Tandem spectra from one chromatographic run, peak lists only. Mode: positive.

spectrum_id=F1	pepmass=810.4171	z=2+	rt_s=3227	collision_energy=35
mass/charge,Abund
737.196,100
736.266,84
680.622,48
801.988,43
679.805,41
1164.444,28
788.111,24
722.577,20
1165.492,17
666.554,12
1221.473,11
665.801,11
1065.376,10
1066.425,8
793.239,8
1222.554,7
789.101,7
1166.449,7
723.540,6
727.679,6
801.307,6
794.128,6
994.412,6
308.239,5
995.430,4
538.360,4
456.231,4
439.147,3
1223.520,3
1358.567,3
671.485,2
626.358,2
728.362,2
1067.508,2
//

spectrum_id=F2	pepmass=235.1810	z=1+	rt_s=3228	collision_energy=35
mass/charge,Abund
86.072,100
87.034,6
//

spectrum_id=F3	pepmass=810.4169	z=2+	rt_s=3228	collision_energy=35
mass/charge,Abund
736.549,100
680.040,47
737.540,19
1164.464,19
666.227,16
788.011,14
801.742,13
722.561,12
1165.474,10
681.019,10
1065.426,9
1221.410,8
793.458,8
1166.474,5
1066.420,5
723.427,4
994.316,4
1222.481,4
789.061,3
728.104,3
456.253,3
308.176,3
794.514,3
671.377,2
1223.499,2
1067.441,2
538.231,2
439.224,2
//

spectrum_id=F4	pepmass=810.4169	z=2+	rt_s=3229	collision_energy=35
mass/charge,Abund
736.546,100
680.050,49
801.939,32
737.513,24
1164.490,21
1165.479,13
722.642,13
666.081,13
788.622,12
787.839,8
680.901,8
1221.476,8
1065.401,6
793.579,6
1222.538,6
1166.514,5
1066.466,5
994.458,5
681.515,4
723.521,4
792.781,3
727.656,3
728.521,2
308.199,2
667.056,2
456.281,2
//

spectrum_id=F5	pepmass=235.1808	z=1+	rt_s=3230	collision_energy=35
mass/charge,Abund
86.066,100
87.080,6
//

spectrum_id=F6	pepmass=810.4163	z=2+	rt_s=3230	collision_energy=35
mass/charge,Abund
736.354,100
737.066,92
680.039,86
1164.437,31
788.059,23
801.830,21
1165.367,20
666.096,19
681.043,19
723.059,14
1065.488,14
1221.423,13
793.492,12
722.368,12
738.125,8
1222.461,7
1066.468,7
788.957,7
994.425,6
727.715,6
1223.530,6
667.106,5
794.782,5
308.097,5
456.189,5
1166.481,5
802.642,4
728.627,4
538.057,4
439.134,3
555.251,3
995.431,2
682.108,2
792.708,2
1067.326,2
1136.520,2
//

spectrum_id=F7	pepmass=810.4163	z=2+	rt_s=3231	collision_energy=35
mass/charge,Abund
736.578,100
680.049,50
801.775,26
737.561,22
1164.471,19
666.104,11
788.589,11
1165.456,10
787.760,9
723.007,9
680.932,8
1065.419,8
1221.478,7
722.360,6
802.524,6
1166.449,4
1222.468,4
793.785,4
994.336,4
728.153,4
1066.458,3
793.051,3
681.599,3
308.259,3
794.433,2
456.194,2
1223.440,2
439.116,2
//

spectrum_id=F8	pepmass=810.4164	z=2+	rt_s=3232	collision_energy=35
mass/charge,Abund
736.594,100
680.050,48
1164.398,17
737.590,17
788.083,14
666.044,11
801.696,11
681.028,11
1165.420,10
1065.358,7
722.354,7
793.159,7
1221.458,6
722.966,6
1222.452,5
1066.485,5
994.356,4
1166.499,4
789.033,4
727.743,4
794.060,3
802.543,3
667.034,3
308.193,3
995.363,2
723.577,2
1223.578,2
//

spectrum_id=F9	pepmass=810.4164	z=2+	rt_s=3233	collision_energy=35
mass/charge,Abund
737.114,100
736.274,74
680.516,50
801.799,43
679.797,40
1164.420,27
788.086,24
1165.575,17
665.815,12
802.510,11
722.352,11
1221.419,9
723.096,9
1065.362,9
666.524,8
793.301,7
1222.599,7
994.384,6
1066.476,6
308.218,5
681.598,4
728.589,4
1166.573,4
456.272,4
1223.634,4
995.378,4
793.977,3
727.713,3
1358.498,3
789.027,3
1067.420,3
794.582,2
438.981,2
671.190,2
//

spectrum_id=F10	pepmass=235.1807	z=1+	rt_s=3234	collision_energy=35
mass/charge,Abund
86.054,100
87.054,6
//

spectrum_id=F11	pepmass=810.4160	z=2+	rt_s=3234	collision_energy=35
mass/charge,Abund
736.551,100
680.057,48
1164.441,20
737.504,18
788.028,13
666.126,13
801.771,12
1165.465,10
681.038,9
1065.354,8
723.106,7
722.406,7
1221.502,7
1222.540,6
793.188,6
994.422,5
1066.410,5
1166.493,4
794.012,4
727.726,4
789.038,4
308.192,2
456.154,2
995.415,2
667.059,2
//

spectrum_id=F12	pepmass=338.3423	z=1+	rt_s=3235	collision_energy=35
mass/charge,Abund
321.235,100
303.296,74
149.104,7
254.243,6
226.156,6
268.287,6
163.181,6
135.045,5
198.189,5
212.200,4
184.167,4
205.204,3
123.141,3
111.090,3
125.064,3
128.098,3
121.137,3
219.245,2
142.160,2
167.188,2
139.112,2
152.973,2
//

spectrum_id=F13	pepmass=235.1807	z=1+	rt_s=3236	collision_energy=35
mass/charge,Abund
86.050,100
87.130,6
//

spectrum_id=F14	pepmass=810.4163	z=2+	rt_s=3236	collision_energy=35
mass/charge,Abund
736.580,100
679.806,36
1164.463,17
680.448,17
737.580,16
722.590,13
801.670,12
1165.549,10
666.026,10
788.561,10
681.070,9
1065.396,8
1221.474,8
787.799,6
727.974,5
1222.533,5
793.164,4
994.408,4
666.889,4
1066.417,4
1166.459,4
794.157,3
723.618,3
802.495,3
308.141,3
1223.515,2
456.181,2
//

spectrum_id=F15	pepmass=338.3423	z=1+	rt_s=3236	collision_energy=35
mass/charge,Abund
321.257,100
303.312,72
282.290,6
268.282,6
149.184,6
254.238,6
240.296,6
226.205,5
212.268,5
177.181,4
170.092,4
111.096,4
156.166,3
205.213,3
109.124,3
233.277,3
121.159,3
151.146,2
223.171,2
137.126,2
114.042,2
128.160,2
181.128,2
//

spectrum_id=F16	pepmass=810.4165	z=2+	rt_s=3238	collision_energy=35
mass/charge,Abund
736.576,100
680.036,52
1164.405,19
737.585,18
801.796,17
787.889,12
722.654,11
1165.439,11
666.080,10
681.096,10
1065.395,9
788.704,8
1222.471,6
1221.480,6
793.073,5
727.986,5
1166.438,5
723.479,4
793.983,4
1066.413,4
994.312,4
308.258,2
995.413,2
456.352,2
//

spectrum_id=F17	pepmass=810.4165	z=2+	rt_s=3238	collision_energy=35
mass/charge,Abund
737.086,100
802.169,66
680.209,66
736.472,44
1165.500,24
788.266,19
1164.427,16
680.970,15
723.167,15
666.513,14
1222.462,11
1066.464,9
722.520,8
793.725,7
1065.487,6
1221.458,6
665.869,6
1166.546,6
789.035,6
803.043,5
1223.456,4
994.397,4
995.392,4
679.579,4
308.195,3
728.170,3
794.878,2
456.197,2
538.248,2
1067.485,2
1359.557,2
555.319,2
//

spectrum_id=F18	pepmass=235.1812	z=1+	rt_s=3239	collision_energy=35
mass/charge,Abund
86.043,100
87.089,6
//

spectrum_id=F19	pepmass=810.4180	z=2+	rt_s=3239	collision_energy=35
mass/charge,Abund
736.537,100
679.843,34
680.594,28
1164.443,20
737.523,19
666.068,14
801.767,12
1165.519,11
722.679,11
787.873,10
788.633,9
1065.350,8
1221.451,7
793.093,6
1222.517,5
727.992,5
1066.435,4
994.370,4
681.551,3
1166.482,3
794.061,3
995.532,3
667.064,3
723.588,3
456.188,3
308.227,2
538.219,2
626.313,2
//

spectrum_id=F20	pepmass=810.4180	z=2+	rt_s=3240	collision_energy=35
mass/charge,Abund
737.038,100
802.027,69
736.309,56
680.483,47
679.816,33
1165.473,21
1164.403,21
788.145,18
722.695,16
666.558,12
1221.523,10
1065.365,10
1222.531,9
665.899,9
1066.479,9
803.023,8
788.846,7
1166.527,7
794.014,5
994.390,5
308.156,4
737.929,4
723.543,4
727.652,4
995.359,4
1223.548,3
456.210,3
681.469,3
793.397,3
728.491,3
538.326,3
792.712,3
555.201,2
1067.438,2
//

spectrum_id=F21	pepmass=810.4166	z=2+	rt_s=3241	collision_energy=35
mass/charge,Abund
736.541,100
680.535,31
679.770,27
737.554,20
1164.433,19
788.060,15
722.598,12
801.973,12
1165.471,11
1221.491,8
1065.416,8
665.827,7
666.601,7
793.108,6
1166.462,5
1066.405,5
1222.548,5
994.384,4
723.574,4
789.001,4
727.662,3
308.192,3
793.827,3
801.307,3
995.420,3
1223.496,2
538.318,2
456.197,2
//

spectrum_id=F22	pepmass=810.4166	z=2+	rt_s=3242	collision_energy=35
mass/charge,Abund
736.405,100
737.021,92
680.060,75
801.808,44
1164.418,31
788.082,27
666.153,20
1165.474,16
722.589,16
681.014,16
1065.390,13
1221.485,12
793.560,12
737.978,10
802.460,8
994.323,8
723.536,7
1066.464,7
1222.492,7
789.008,6
1166.576,6
456.253,5
728.136,4
308.226,4
1223.505,3
1358.556,3
666.942,3
538.091,3
626.285,3
995.465,3
555.287,3
1359.508,2
439.143,2
1067.494,2
//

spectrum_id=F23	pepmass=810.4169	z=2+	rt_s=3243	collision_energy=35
mass/charge,Abund
736.405,100
737.108,90
680.021,78
1164.384,30
788.063,26
801.801,21
681.097,19
1165.461,19
723.265,14
1065.497,13
1221.524,12
793.524,12
722.369,11
665.843,11
666.468,11
1222.534,8
1066.450,7
994.343,6
789.022,6
1166.495,5
727.835,5
995.313,5
308.177,4
538.185,3
439.208,3
456.242,3
728.600,3
1223.576,3
792.702,3
671.148,3
1067.330,2
626.315,2
//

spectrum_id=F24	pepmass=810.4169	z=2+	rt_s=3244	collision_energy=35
mass/charge,Abund
736.703,100
680.120,55
802.370,39
737.490,28
801.757,27
1165.461,17
666.142,17
1164.467,16
681.027,15
788.181,15
723.049,13
1222.537,10
1066.493,8
1221.568,7
1065.400,6
788.957,6
1166.464,6
667.000,5
793.693,5
803.064,5
722.329,5
995.406,4
994.390,4
728.122,3
308.166,3
1223.545,3
439.111,2
456.234,2
794.554,2
//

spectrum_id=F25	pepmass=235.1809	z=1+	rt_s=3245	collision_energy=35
mass/charge,Abund
86.056,100
87.060,6
//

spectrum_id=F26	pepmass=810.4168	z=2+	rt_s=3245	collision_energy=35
mass/charge,Abund
736.786,100
679.848,32
680.535,22
1164.462,16
788.020,13
801.751,12
722.620,12
1165.471,10
665.800,9
1065.440,8
666.482,8
736.100,7
1221.510,7
793.561,6
727.754,4
1166.481,4
1066.451,4
994.359,4
723.621,4
1222.507,4
681.604,3
728.541,3
792.798,3
308.153,3
788.852,3
995.480,2
456.172,2
802.542,2
//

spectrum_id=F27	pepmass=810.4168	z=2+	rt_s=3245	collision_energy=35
mass/charge,Abund
736.768,100
802.324,62
680.621,41
737.525,26
1165.438,20
679.904,20
788.511,19
666.535,14
1164.437,12
722.686,12
1066.392,9
1222.598,8
793.900,7
723.547,6
1166.456,6
1221.512,5
1065.307,5
995.401,4
728.028,4
308.194,3
665.758,3
1223.670,3
538.281,2
994.349,2
456.331,2
//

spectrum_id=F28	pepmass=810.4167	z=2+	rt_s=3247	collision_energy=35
mass/charge,Abund
736.284,100
736.919,79
679.844,55
680.539,44
1164.412,37
737.549,31
801.722,28
722.550,25
666.098,23
1165.512,23
788.563,20
1221.442,14
787.752,14
1065.379,13
1222.515,12
793.141,11
1066.424,9
994.284,8
727.893,7
723.685,6
1166.475,6
667.069,5
308.209,5
439.134,5
555.288,4
1223.453,4
681.604,4
456.143,4
793.945,4
802.590,4
538.243,4
995.411,3
1067.386,3
1359.291,3
399.330,3
738.409,3
//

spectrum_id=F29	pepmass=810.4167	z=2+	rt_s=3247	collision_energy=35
mass/charge,Abund
736.925,100
802.238,52
680.554,46
1165.436,18
666.452,15
679.935,15
788.531,13
723.056,13
1164.404,10
1066.426,9
1222.622,8
802.964,7
737.906,6
1166.528,6
1221.682,6
1065.478,5
995.457,4
665.818,4
793.603,3
728.492,3
722.376,3
1223.477,3
456.170,3
994.442,3
1359.563,3
794.307,2
308.221,2
1067.572,2
787.868,2
//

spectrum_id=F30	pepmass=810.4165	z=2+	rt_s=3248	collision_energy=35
mass/charge,Abund
736.539,100
680.030,50
737.560,21
1164.447,18
666.119,13
722.588,12
1165.465,11
681.033,11
801.727,11
787.810,11
788.675,9
1221.450,7
1065.368,7
1222.456,6
1166.482,5
793.181,5
1066.426,4
667.070,4
994.450,4
727.742,4
802.562,3
793.861,3
995.481,3
308.130,3
439.074,2
456.199,2
1223.516,2
794.576,2
//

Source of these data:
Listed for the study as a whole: Jatropha curcas, blank sample
Mass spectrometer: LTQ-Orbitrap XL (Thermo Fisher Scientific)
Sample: organism: Jatropha curcas; dev stage: stage 4; isolate: KDRI2022_SE15_JC0004
Project: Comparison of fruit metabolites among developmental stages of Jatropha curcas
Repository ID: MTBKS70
